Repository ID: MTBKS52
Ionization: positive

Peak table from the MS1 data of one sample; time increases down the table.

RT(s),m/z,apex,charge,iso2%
863,687.150,1.6e1,-,-
863,315.277,1.3e1,-,-
863,290.611,3.4e1,-,-
863,685.131,2.3e1,-,-
863,966.537,1.4e1,-,-
863,101.010,8.1e0,-,-
864,1023.483,3.0e1,1,-
864,537.197,2.0e1,-,-
864,613.225,1.6e1,-,-
864,300.978,1.0e1,-,-
864,399.306,1.3e1,-,-
865,290.618,3.1e1,-,-
865,641.132,2.5e1,-,-
865,639.119,2.3e1,1,-
865,117.962,1.2e1,-,-
865,512.517,1.1e1,-,-
865,564.538,9.1e0,-,-
866,512.731,1.4e1,-,-
866,503.236,1.3e1,2,-
866,970.593,1.1e1,-,-
866,142.987,1.1e1,-,-
866,100.961,1.0e1,-,-
866,186.984,3.4e1,-,-
866,511.242,1.7e1,-,-
866,987.522,1.4e1,-,-
867,967.558,4.6e1,1,-
867,223.992,2.7e1,-,-
867,291.617,2.5e1,-,-
867,578.207,2.3e1,-,-
867,110.020,1.9e1,-,-
867,269.099,1.3e1,-,-
867,313.909,9.1e0,-,-
868,284.919,2.0e1,-,-
868,621.613,7.1e0,-,-
868,632.607,7.1e0,-,-
868,165.993,1.3e1,-,-
869,542.211,4.2e1,-,-
869,965.544,2.9e1,-,-
869,270.603,2.8e1,-,-
869,158.965,1.3e1,-,-
869,138.976,1.2e1,-,-
869,1023.471,2.2e1,-,-
869,687.139,2.1e1,-,-
870,114.018,1.0e1,-,-
870,543.205,4.3e1,-,-
870,141.000,3.7e1,-,-
870,965.528,3.1e1,-,-
870,711.210,1.5e1,-,-
871,1024.466,1.3e1,-,-
871,102.132,1.0e1,-,-
871,1026.491,9.1e0,-,-
871,146.986,7.8e0,-,-
872,100.014,2.1e1,-,-
872,433.228,1.2e1,-,-
872,606.599,1.0e1,-,-
873,989.527,1.2e1,-,-
873,291.119,1.1e1,-,-
873,102.128,9.4e0,-,-
873,562.322,6.7e0,-,-
873,1022.468,1.3e1,-,-
874,483.281,4.4e1,-,-
874,965.549,3.4e1,-,-
874,537.204,2.2e1,-,-
874,271.601,1.5e1,-,-
875,145.959,2.2e1,-,-
875,969.582,2.1e1,-,-
875,486.293,1.7e1,-,-
875,643.130,9.1e0,-,-
875,115.965,2.3e1,-,-
875,503.246,1.2e1,-,-
876,641.122,2.3e1,-,-
876,245.879,2.0e1,-,-
876,576.343,1.9e1,-,-
876,686.159,1.2e1,-,-
876,271.097,4.8e1,-,-
876,512.232,2.0e1,-,-
877,141.987,4.2e1,-,-
877,639.134,2.9e1,-,-
877,165.988,1.4e1,-,-
877,182.962,3.0e1,-,-
877,546.517,8.5e0,-,-
878,542.199,3.4e1,-,-
878,312.268,3.0e1,-,-
878,100.957,7.1e0,-,-
878,682.373,5.1e1,-,-
878,967.560,3.8e1,-,-
878,724.373,1.8e1,-,-
879,659.295,4.6e1,-,-
879,538.221,1.8e1,-,-
879,1021.481,1.6e1,-,-
879,101.509,1.3e1,-,-
879,1026.488,1.0e1,-,-
879,101.015,7.2e0,-,-
879,468.281,2.3e1,-,-
879,496.444,8.1e0,-,-
880,529.398,3.6e1,-,-
880,508.276,2.4e1,-,-
880,732.455,1.4e1,-,-
880,352.327,1.4e1,-,-
880,101.071,2.1e1,-,-
880,100.012,1.9e1,-,-
880,367.624,1.6e1,-,-
880,1025.512,1.2e1,-,-
880,387.138,6.1e0,-,-
881,182.967,4.5e1,-,-
881,388.638,1.0e1,-,-
881,540.692,1.0e1,-,-
881,540.573,1.0e1,-,-
881,710.397,7.1e0,-,-
881,243.885,4.7e1,-,-
881,654.336,4.5e1,-,-
881,101.010,8.1e0,-,-
881,509.496,7.1e0,-,-
882,639.130,4.2e1,-,-
882,508.269,1.7e1,-,-
882,291.115,7.1e0,-,-
882,543.204,4.1e1,-,-
882,530.385,1.7e1,-,-
882,538.197,1.4e1,-,-
883,540.198,3.8e1,-,-
883,145.953,2.1e1,-,-
883,966.560,1.2e1,-,-
883,589.422,8.1e0,-,-
883,507.476,6.1e0,-,-
883,271.597,1.3e1,-,-
884,101.014,9.1e0,-,-
884,609.625,7.4e0,-,-
884,223.998,2.8e1,-,-
884,592.577,1.8e1,-,-
884,521.489,7.1e0,-,-
885,1023.480,2.5e1,-,-
885,578.195,2.3e1,-,-
885,337.295,1.9e1,-,-
885,562.535,1.1e1,-,-
885,606.601,9.1e0,-,-
885,650.648,7.5e0,-,-
885,271.100,4.4e1,-,-
885,506.258,3.0e1,-,-
885,291.620,2.2e1,-,-
885,582.237,1.1e1,-,-
885,154.963,7.1e0,-,-
886,101.075,2.3e1,-,-
886,143.959,4.4e1,-,-
886,117.965,1.5e1,-,-
886,682.150,1.4e1,-,-
886,970.565,1.3e1,-,-
886,686.164,9.1e0,-,-
886,549.517,7.1e0,-,-
887,536.199,1.6e1,-,-
887,552.567,1.3e1,-,-
888,580.205,1.4e1,-,-
888,622.625,1.3e1,-,-
888,338.342,1.7e1,-,-
888,564.559,1.6e1,-,-
888,545.195,1.1e1,-,-
889,113.017,3.6e1,-,-
889,312.267,1.5e1,-,-
889,101.510,1.2e1,-,-
889,183.964,7.3e0,-,-
889,650.648,7.1e0,-,-
889,506.267,2.6e1,-,-
889,506.484,1.7e1,-,-
890,100.012,2.1e1,-,-
890,101.010,1.4e1,-,-
890,683.188,8.1e0,-,-
890,449.266,4.8e1,-,-
890,186.984,3.5e1,-,-
890,543.207,3.3e1,-,-
890,641.128,2.3e1,-,-
890,687.140,2.0e1,1,-
890,989.517,1.5e1,-,-
890,468.466,1.3e1,-,-
890,509.268,1.0e1,-,-
890,114.020,8.1e0,-,-
890,658.661,7.1e0,-,-
891,542.205,3.0e1,-,-
891,639.146,2.5e1,-,-
891,576.552,1.6e1,-,-
891,595.593,7.1e0,-,-
891,969.596,1.1e1,-,-
891,591.560,8.1e0,-,-
892,540.209,3.1e1,-,-
892,100.016,1.9e1,-,-
892,485.294,4.3e1,-,-
892,223.993,3.5e1,-,-
892,284.919,2.9e1,-,-
892,522.515,1.5e1,-,-
892,137.967,1.1e1,-,-
893,145.959,2.7e1,-,-
893,291.623,1.9e1,-,-
893,508.479,1.3e1,-,-
893,560.524,1.2e1,-,-
893,1025.485,1.0e1,-,-
893,302.907,6.9e0,-,-
894,457.362,2.0e1,-,-
894,640.133,1.4e1,-,-
895,538.544,1.2e1,-,-
895,643.123,1.2e1,-,-
895,556.515,9.5e0,-,-
895,506.272,2.1e1,-,-
895,634.629,2.1e1,-,-
895,614.573,9.1e0,-,-
896,448.265,3.8e1,-,-
896,522.504,2.1e1,-,-
896,637.307,1.4e1,-,-
896,542.212,2.8e1,-,-
896,183.964,1.5e1,-,-
896,239.238,1.4e1,-,-
896,536.189,1.1e1,-,-
897,291.616,1.8e1,-,-
897,125.971,9.2e0,-,-
897,660.642,8.2e0,-,-
897,490.436,8.1e0,-,-
897,263.243,5.0e1,-,-
897,101.512,2.3e1,-,-
897,580.216,2.3e1,-,-
897,682.161,1.6e1,-,-
897,466.445,1.2e1,-,-
897,632.606,1.0e1,-,-
897,621.623,9.1e0,-,-
898,245.887,4.8e1,-,-
898,223.990,3.1e1,-,-
898,110.019,2.1e1,-,-
898,482.470,1.5e1,-,-
898,606.617,1.4e1,-,-
898,494.458,1.4e1,-,-
898,433.261,1.1e1,-,-
898,182.970,5.3e1,-,-
898,144.989,2.8e1,-,-
898,437.087,1.7e1,-,-
898,578.566,1.5e1,-,-
898,927.240,1.3e1,-,-
898,315.280,1.0e1,-,-
899,270.094,3.3e1,-,-
899,286.909,2.5e1,-,-
899,606.603,1.7e1,-,-
899,228.197,8.1e0,-,-
899,689.144,8.1e0,-,-
900,142.993,2.8e1,-,-
900,114.019,2.1e1,-,-
900,341.160,2.4e1,-,-
900,340.172,2.0e1,-,-
900,524.519,1.9e1,-,-
900,377.328,1.1e1,-,-
901,336.331,3.5e1,-,-
901,641.138,2.2e1,-,-
901,246.887,1.1e1,-,-
901,537.184,9.1e0,-,-
901,579.596,8.7e0,-,-
901,165.992,3.6e1,-,-
901,543.206,3.6e1,-,-
901,538.537,2.0e1,-,-
901,508.489,1.8e1,-,-
901,113.517,1.4e1,-,-
901,685.136,1.3e1,-,-
901,273.178,1.2e1,-,-
902,608.624,2.0e1,-,-
902,520.499,1.9e1,-,-
902,969.580,1.2e1,-,-
902,314.291,4.4e1,-,-
902,566.566,1.8e1,-,-
902,623.629,1.0e1,-,-
902,609.618,9.1e0,-,-
902,102.509,9.1e0,-,-
903,145.961,3.3e1,-,-
903,534.518,2.3e1,-,-
903,102.126,1.9e1,-,-
903,165.996,3.6e1,-,-
903,582.609,1.8e1,-,-
903,660.639,1.6e1,-,-
903,137.967,1.4e1,-,-
903,492.468,1.2e1,-,-
904,145.956,4.5e1,-,-
904,245.884,4.3e1,-,-
904,578.561,2.1e1,-,-
904,620.612,2.0e1,-,-
904,580.585,1.7e1,-,-
904,114.016,2.7e1,-,-
904,494.815,1.9e1,-,-
904,498.514,1.2e1,-,-
904,105.959,8.0e0,-,-
905,562.532,1.9e1,-,-
905,313.914,1.8e1,-,-
905,544.203,1.4e1,-,-
905,247.888,1.2e1,-,-
905,183.964,1.1e1,-,-
905,109.522,8.1e0,-,-
906,115.966,5.1e1,-,-
906,467.291,4.3e1,-,-
906,110.021,2.5e1,-,-
906,100.956,1.6e1,-,-
906,291.613,1.3e1,-,-
906,641.133,2.5e1,-,-
906,594.587,2.0e1,-,-
907,284.917,4.9e1,-,-
907,286.913,2.5e1,-,-
907,112.091,1.3e1,-,-
907,101.968,1.2e1,-,-
907,509.494,1.2e1,-,-
907,603.441,9.1e0,-,-
907,447.261,3.9e1,-,-
907,582.594,1.9e1,-,-
907,574.540,1.6e1,-,-
907,158.956,1.4e1,-,-
908,142.996,4.3e1,-,-
908,538.548,2.5e1,-,-
908,539.219,2.7e1,-,-
908,156.993,1.8e1,-,-
908,682.153,1.8e1,-,-
908,616.588,1.6e1,-,-
908,593.585,1.3e1,-,-
908,577.556,1.3e1,-,-
909,103.959,1.4e1,-,-
909,581.593,1.1e1,-,-
909,111.123,1.1e1,-,-
909,186.980,4.4e1,-,-
909,117.961,2.5e1,-,-
909,716.212,1.3e1,-,-
909,339.352,7.4e0,-,-
910,525.523,1.4e1,-,-
910,672.640,1.2e1,-,-
910,113.519,1.1e1,-,-
910,449.274,3.7e1,-,-
910,302.990,3.0e1,-,-
910,650.679,1.7e1,-,-
910,158.967,1.3e1,-,-
911,101.509,3.9e1,-,-
911,453.795,2.7e1,-,-
911,146.986,2.3e1,-,-
911,576.542,1.9e1,-,-
911,124.965,1.3e1,-,-
911,661.640,8.1e0,-,-
911,536.523,2.6e1,-,-
911,553.565,1.6e1,-,-
911,687.134,1.5e1,-,-
912,314.283,4.4e1,-,-
912,508.270,3.5e1,-,-
912,304.982,1.4e1,-,-
912,282.287,1.2e1,-,-
912,165.994,4.9e1,-,-
912,103.956,1.5e1,-,-
912,188.980,1.0e1,-,-
912,531.278,9.1e0,-,-
913,338.352,2.5e1,-,-
913,682.156,1.7e1,-,-
913,564.553,2.5e1,-,-
913,546.503,2.4e1,-,-
913,111.281,8.1e0,-,-
914,146.982,2.1e1,-,-
914,100.960,2.0e1,-,-
914,109.520,7.1e0,-,-
914,576.556,2.0e1,-,-
914,622.640,2.0e1,-,-
914,588.558,2.0e1,-,-
914,102.130,1.6e1,-,-
914,511.504,1.2e1,-,-
915,308.302,2.1e1,-,-
915,520.488,2.0e1,-,-
915,224.994,1.2e1,-,-
915,509.289,1.2e1,-,-
915,272.123,1.2e1,-,-
915,640.639,8.1e0,-,-
915,522.511,2.8e1,-,-
915,117.964,2.6e1,-,-
915,927.243,1.5e1,-,-
916,245.888,4.6e1,-,-
916,393.207,3.3e1,-,-
916,584.506,1.2e1,-,-
916,102.089,7.1e0,-,-
916,552.555,2.7e1,-,-
916,505.251,2.7e1,-,-
916,449.260,2.3e1,-,-
916,617.571,1.2e1,-,-
917,560.505,1.9e1,-,-
917,616.573,1.5e1,-,-
917,574.535,1.5e1,-,-
917,577.549,1.4e1,-,-
917,559.138,2.9e1,-,-
917,606.595,2.5e1,-,-
917,578.561,2.2e1,-,-
917,563.543,1.7e1,-,-
918,522.506,2.5e1,-,-
918,562.535,2.2e1,-,-
918,103.957,1.8e1,-,-
918,313.917,1.6e1,-,-
918,113.967,1.6e1,-,-
918,657.248,1.3e1,-,-
918,633.614,1.2e1,-,-
918,113.525,1.2e1,-,-
918,599.450,1.1e1,-,-
918,125.974,9.3e0,-,-
918,510.497,3.3e1,-,-
918,618.598,2.0e1,-,-
919,548.516,3.1e1,-,-
919,270.281,2.6e1,-,-
919,546.514,2.0e1,-,-
919,256.916,1.8e1,-,-
919,661.655,1.3e1,-,-
919,338.347,3.1e1,-,-
919,505.261,1.7e1,-,-
